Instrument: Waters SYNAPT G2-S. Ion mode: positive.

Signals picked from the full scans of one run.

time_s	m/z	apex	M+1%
173	236.970	3.6e3	-
173	327.595	3.6e3	-
173	156.019	3.2e3	-
173	284.098	3.0e3	-
173	323.006	2.9e3	-
173	593.086	2.5e3	-
173	599.086	2.4e3	-
173	643.102	2.0e3	-
173	613.066	1.9e3	-
173	452.247	1.8e3	-
173	308.082	1.8e3	-
173	190.965	1.3e3	-
173	207.967	1.2e3	-
173	221.983	1.1e3	-
173	260.990	1.1e3	-
173	177.000	8.8e2	-
173	274.986	8.5e2	-
173	396.035	6.7e2	-
173	238.970	6.4e2	-
179	322.055	9.0e3	-
179	742.198	3.2e3	-
179	328.062	2.9e3	-
179	508.505	6.2e2	-
182	532.175	6.3e3	-
182	444.254	2.8e3	-
182	145.049	2.1e3	-
182	507.755	2.0e3	-
182	371.602	1.5e3	-
182	833.243	1.3e3	-
182	666.075	1.2e3	-
182	669.069	8.7e2	-
182	139.988	7.1e2	-
182	208.943	5.8e2	-
186	350.083	7.3e3	-
186	370.051	5.8e3	-
186	146.061	5.4e3	-
186	203.052	4.1e3	-
186	152.071	3.3e3	-
186	476.239	2.6e3	-
186	509.145	2.1e3	-
186	132.048	8.2e2	-
191	292.201	7.3e3	-
191	385.715	3.2e3	-
191	297.101	2.8e3	-
191	664.112	1.4e3	-
191	396.707	1.1e3	-
191	165.065	1.1e3	-
191	156.042	1.0e3	-
191	605.265	8.2e2	-
191	149.023	6.5e2	-
191	664.170	5.1e2	-
194	149.060	8.4e3	-
194	119.073	5.8e3	-
194	204.033	4.8e3	-
194	250.038	2.3e3	-
194	226.023	2.1e3	-
194	666.128	1.9e3	-
194	107.050	1.9e3	-
194	488.245	1.8e3	-
194	216.050	1.2e3	-
194	689.205	8.3e2	-
199	524.055	8.8e3	12
199	593.191	8.4e3	25
199	428.035	7.0e3	-
199	542.065	5.8e3	21
199	161.071	5.5e3	-
199	654.052	4.4e3	-
199	642.027	2.6e3	-
199	564.048	1.9e3	-
199	450.016	1.9e3	-
199	649.103	1.6e3	-
199	577.973	1.5e3	-
199	514.518	1.4e3	-
199	513.260	9.3e2	-
203	310.175	4.3e3	-
203	232.083	2.7e3	-
203	254.160	2.3e3	-
203	461.207	2.0e3	-
208	647.125	8.0e3	-
208	487.266	7.2e3	-
208	439.225	6.2e3	20
208	365.104	3.8e3	-
208	272.171	1.5e3	-
208	361.200	1.4e3	-
208	518.264	1.1e3	-
212	412.247	9.9e3	40
212	249.134	7.8e3	-
212	484.751	2.5e3	-
212	306.189	2.3e3	-
212	265.111	1.8e3	-
212	369.222	1.2e3	-
212	508.257	1.1e3	-
212	385.252	1.0e3	-
212	515.289	9.6e2	-
212	288.201	9.0e2	-
212	455.201	8.3e2	-
212	509.748	8.1e2	-
212	147.113	7.9e2	-
215	159.092	8.8e3	-
215	143.073	8.2e3	-
215	634.278	7.7e3	-
215	132.081	6.7e3	-
215	142.065	6.6e3	-
215	656.259	6.5e3	30
215	486.061	6.3e3	-
215	243.043	6.1e3	-
215	252.073	5.3e3	-
215	130.065	4.5e3	-
215	208.042	4.3e3	-
215	115.054	3.8e3	-
215	332.169	3.5e3	-
215	117.058	3.5e3	-
215	308.091	3.1e3	-
215	160.075	3.0e3	-
215	379.707	2.7e3	-
215	214.018	2.5e3	-
215	265.034	2.4e3	-
215	508.042	2.4e3	-
215	205.097	2.3e3	-
215	311.031	2.2e3	-
215	507.271	8.8e2	-
215	414.235	6.4e2	-
220	423.236	3.1e3	62
220	351.681	2.9e3	-
220	282.116	2.0e3	-
220	426.194	1.9e3	-
220	425.182	1.3e3	-
220	124.087	1.2e3	-
220	414.270	9.6e2	-
224	230.095	9.4e3	-
224	280.122	6.6e3	-
224	301.097	5.6e3	-
224	427.731	2.8e3	42
224	543.533	2.6e3	-
224	504.269	2.1e3	-
224	451.745	1.5e3	-
224	363.166	1.4e3	-
224	175.119	7.6e2	-
229	557.251	4.7e3	69
229	468.243	4.2e3	-
229	490.226	1.7e3	-
229	516.270	1.6e3	-
229	469.252	1.5e3	-
229	444.240	1.1e3	-
233	590.117	9.2e3	-
233	276.180	5.4e3	-
233	460.173	1.1e3	-
233	240.883	7.7e2	-
233	279.864	6.9e2	-
238	427.251	1.9e3	-
238	440.247	1.3e3	-
238	602.806	1.1e3	-
238	138.964	1.1e3	-
238	201.887	9.3e2	-
241	398.173	8.2e3	-
241	354.182	7.7e3	-
241	373.206	1.8e3	-
241	268.909	1.7e3	-
241	591.817	1.3e3	-
241	515.267	1.2e3	-
241	220.934	9.1e2	-
241	425.237	8.1e2	-
241	250.900	7.4e2	-
245	543.285	4.0e3	-
245	543.035	2.3e3	-
245	503.256	1.8e3	-
245	475.263	1.5e3	-
245	511.267	1.2e3	-
245	147.077	9.9e2	-
245	288.920	9.4e2	-
250	301.097	9.3e3	-
250	345.086	3.9e3	-
250	638.308	2.6e3	-
250	515.257	1.7e3	-
250	407.227	1.3e3	-
250	218.928	6.5e2	-
254	173.128	4.7e3	-
254	245.058	4.1e3	-
254	517.740	2.1e3	-
254	429.965	1.4e3	-
254	592.316	1.4e3	-
254	549.941	1.1e3	-
254	435.214	1.0e3	-
254	413.202	8.9e2	-
254	433.231	8.9e2	-
254	149.907	8.8e2	-
254	583.272	7.2e2	-
259	578.952	4.9e3	134
259	520.931	3.9e3	122
259	434.468	3.0e3	-
259	543.786	2.3e3	-
259	616.307	2.0e3	-
259	555.274	1.9e3	-
259	273.118	1.0e3	-
259	100.957	9.8e2	-
262	382.728	2.5e3	-
262	530.769	2.3e3	-
262	157.083	1.8e3	-
262	363.198	1.5e3	-
262	464.252	8.9e2	-
262	445.212	8.3e2	-
267	130.065	8.6e3	-
267	243.044	8.6e3	-
267	115.054	7.6e3	-
267	117.058	6.9e3	-
267	160.076	6.2e3	-
267	311.030	3.8e3	-
267	210.052	3.3e3	-
267	265.034	3.1e3	-
267	434.739	2.8e3	-
267	604.297	1.3e3	-
267	484.246	1.2e3	-
267	587.287	7.5e2	-
271	494.261	1.5e3	-
275	315.108	3.2e3	-
275	539.279	2.5e3	-
275	285.098	1.5e3	-
275	517.266	7.9e2	-
280	439.227	7.5e3	-
280	195.113	6.0e3	-
280	461.081	5.6e3	-
280	493.018	2.2e3	-
280	588.296	1.7e3	-
280	489.271	1.2e3	-
283	839.071	9.9e3	74
283	824.109	8.7e3	38
283	639.199	5.6e3	-
283	420.039	4.2e3	51
283	412.558	3.7e3	35
283	477.046	3.3e3	-
283	846.087	3.1e3	-
283	639.311	2.8e3	-
283	129.102	2.7e3	-
283	646.305	2.0e3	-
283	439.515	1.9e3	-
283	645.306	1.8e3	-
283	431.531	1.5e3	-
283	565.285	1.2e3	-
283	823.609	1.1e3	-
289	457.110	9.4e3	22
289	530.274	2.3e3	-
289	698.278	1.4e3	-
289	495.057	1.4e3	-
289	353.184	1.2e3	-
292	479.092	6.4e3	-
292	595.293	4.3e3	-
292	382.210	3.3e3	-
292	606.286	2.2e3	-
292	491.239	1.9e3	-
292	599.273	1.6e3	-
292	529.268	1.5e3	-
297	279.092	9.9e3	-
297	116.071	6.4e3	-
297	489.247	5.8e3	-
297	568.296	3.7e3	-
297	647.316	2.5e3	-
297	684.336	1.5e3	-
301	278.056	8.7e3	-
301	379.248	8.4e3	-
301	687.267	7.1e3	-
301	229.154	5.8e3	-
301	415.225	3.8e3	-
301	640.759	3.3e3	-
301	636.271	3.0e3	-
301	235.060	2.6e3	-
301	251.136	2.5e3	-
301	632.805	2.3e3	80
301	393.212	2.3e3	-
301	649.295	2.0e3	-
301	608.295	1.9e3	-
301	594.290	1.5e3	-
301	114.092	1.4e3	-
301	653.301	1.4e3	-
301	583.269	1.4e3	-
301	474.253	1.3e3	-
301	326.204	1.1e3	-
301	171.149	1.0e3	-
301	515.258	9.5e2	-
305	510.606	7.4e3	-
305	464.774	6.1e3	-
305	514.289	2.9e3	-
305	657.314	2.6e3	-
305	413.266	1.2e3	-
310	421.216	2.1e3	-
310	438.235	1.9e3	-
310	500.253	1.7e3	-
310	445.217	1.5e3	-
313	490.743	4.2e3	63
313	496.236	2.1e3	-
313	492.250	1.9e3	-
313	558.281	1.8e3	-
313	225.109	1.5e3	-
313	504.250	1.3e3	-
319	417.230	2.2e3	-
319	554.292	1.8e3	-
319	486.242	1.8e3	-
319	515.277	1.7e3	-
319	213.123	1.5e3	-
319	586.261	1.4e3	-
319	490.248	1.4e3	-
319	668.329	1.4e3	-
319	551.260	1.1e3	-
322	465.240	1.9e3	-
322	593.288	1.6e3	-
322	158.096	1.6e3	-
327	658.832	9.7e3	81
327	536.316	5.5e3	-
327	480.239	4.9e3	-
327	465.280	4.0e3	-
327	456.233	3.8e3	-
327	668.303	2.2e3	-
327	632.290	1.9e3	-
327	422.223	1.5e3	-
327	585.259	1.4e3	-
327	641.293	1.4e3	-
327	595.306	1.2e3	-
327	570.276	9.8e2	-
331	295.093	1.0e4	-
331	531.270	7.6e3	-
331	520.271	6.3e3	45
331	475.253	3.6e3	-
331	643.282	2.9e3	-
331	562.280	2.3e3	-
331	463.242	1.5e3	-
331	136.076	1.4e3	-
331	136.931	1.4e3	-
331	577.307	1.3e3	-
331	647.300	1.2e3	-
331	573.276	1.2e3	-
335	120.081	7.6e3	-
335	582.299	5.2e3	44
335	575.297	4.1e3	-
335	723.363	3.7e3	-
335	564.780	2.2e3	-
335	648.306	2.1e3	-
335	487.259	2.0e3	-
335	599.306	1.7e3	-
335	361.139	1.6e3	-
335	660.790	1.5e3	-
335	586.303	1.5e3	-
335	524.281	1.5e3	-
340	590.302	5.3e3	-
340	521.255	1.4e3	-
340	556.276	1.4e3	-
340	717.347	1.3e3	-
340	288.921	1.2e3	-
340	279.864	1.2e3	-
340	596.292	1.2e3	-
340	495.254	1.2e3	-
344	540.277	9.1e3	47
344	511.767	7.9e3	-
344	530.268	5.3e3	-
344	187.097	4.9e3	-
344	407.228	3.1e3	-
344	468.279	3.1e3	-
344	383.226	2.9e3	-
344	507.261	2.4e3	-
344	472.239	2.4e3	-
344	167.917	2.2e3	-
344	662.335	2.1e3	-
344	604.050	1.9e3	-
344	208.943	1.9e3	-
344	536.284	1.7e3	-
344	653.316	1.5e3	-
344	706.323	1.4e3	-
344	769.366	1.3e3	-
344	201.887	1.0e3	-
349	603.648	5.5e3	-
349	603.449	4.5e3	-
349	459.243	2.8e3	-
349	671.778	1.9e3	111
349	524.265	1.7e3	-
349	578.272	1.3e3	-
349	491.248	1.2e3	-
349	601.276	1.1e3	-
349	696.311	1.0e3	-
349	543.259	9.9e2	-
352	316.174	6.7e3	-
352	561.284	4.3e3	-
352	496.253	3.9e3	-
352	497.112	3.5e3	-
352	580.296	3.0e3	-
352	549.280	2.9e3	-
352	600.283	2.5e3	-
352	508.104	2.4e3	-
352	682.767	2.3e3	77
352	618.307	1.3e3	-
357	658.836	7.7e3	50
357	681.351	6.4e3	-
357	409.211	4.9e3	-
357	839.074	4.6e3	-
357	659.329	3.4e3	-
357	830.120	3.3e3	-
357	420.039	2.7e3	-
357	667.319	2.1e3	-
357	839.412	2.0e3	-
357	412.558	1.8e3	-
357	517.259	1.7e3	-
361	824.108	3.4e3	-
361	665.343	3.2e3	-
